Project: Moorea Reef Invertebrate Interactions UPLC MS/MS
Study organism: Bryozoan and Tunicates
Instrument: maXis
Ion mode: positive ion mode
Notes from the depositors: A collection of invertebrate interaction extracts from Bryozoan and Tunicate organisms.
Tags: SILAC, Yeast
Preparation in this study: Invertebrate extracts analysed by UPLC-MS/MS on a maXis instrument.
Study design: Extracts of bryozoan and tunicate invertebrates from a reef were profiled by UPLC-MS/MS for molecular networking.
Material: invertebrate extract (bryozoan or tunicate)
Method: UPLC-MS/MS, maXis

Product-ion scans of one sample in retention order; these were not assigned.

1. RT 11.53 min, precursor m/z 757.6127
164.005:17 164.122:15 216.928:14 226.949:49 264.284:16 359.252:21 420.894:24 430.922:14 619.277:15 619.529:20 620.525:30 621.535:15 755.689:20 757.613:100

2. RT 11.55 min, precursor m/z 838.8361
226.951:100 294.939:21 294.981:10 362.927:68 363.929:26 368.449:12 430.911:79 431.916:13 432.917:14 498.903:24 566.889:10 634.884:15 766.485:10 768.477:12

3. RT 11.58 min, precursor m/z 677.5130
150.998:34 211.037:47 226.954:32 268.957:32 270.973:67 278.241:51 293.306:35 336.215:32 377.321:38 408.355:32 470.913:32 557.434:32 649.356:32 677.518:100

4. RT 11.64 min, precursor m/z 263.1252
68.901:5 76.057:50 103.965:16 180.992:100 219.850:46

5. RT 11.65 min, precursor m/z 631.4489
90.972:8 125.829:7 158.962:19 213.108:7 226.952:100 294.931:11 361.189:6 362.925:13 417.262:7 473.398:6 561.527:6 563.463:37 564.467:15 565.467:8

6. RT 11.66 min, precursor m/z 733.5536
121.105:29 183.221:40 226.955:44 305.169:31 355.267:29 406.673:28 445.355:38 558.858:30 665.564:100 666.526:60 666.575:35 668.532:31 696.964:34 731.515:36

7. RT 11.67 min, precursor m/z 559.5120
158.961:27 216.919:36 219.921:19 226.952:45 273.070:24 293.170:20 298.933:23 307.229:26 314.287:21 405.346:19 515.312:19 528.324:19 557.491:24 559.517:100

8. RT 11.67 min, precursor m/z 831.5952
109.099:33 123.076:35 184.072:35 226.948:91 236.027:35 356.036:36 379.933:38 402.261:32 407.343:35 428.201:34 550.253:32 566.881:36 766.485:80 831.594:100

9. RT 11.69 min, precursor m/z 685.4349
221.081:14 226.947:14 243.936:14 297.240:14 311.259:26 312.258:14 429.073:16 615.492:31 616.509:17 652.644:15 683.423:18 683.574:33 683.616:24 685.436:100

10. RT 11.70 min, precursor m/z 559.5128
130.970:28 158.964:45 220.938:28 226.949:24 235.131:31 263.260:31 265.144:32 275.121:24 279.184:29 285.243:28 293.102:31 311.295:54 358.171:27 559.517:100

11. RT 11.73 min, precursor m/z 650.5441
106.947:53 158.968:48 163.107:45 212.067:50 287.193:45 294.937:42 311.921:43 382.142:47 397.290:46 460.474:54 512.363:53 607.469:47 648.474:54 650.551:100

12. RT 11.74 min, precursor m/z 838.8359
137.057:12 139.072:12 226.953:65 227.162:11 263.124:11 362.927:84 380.899:12 419.227:12 430.913:100 431.915:13 498.903:46 526.287:12 566.891:27 701.714:13
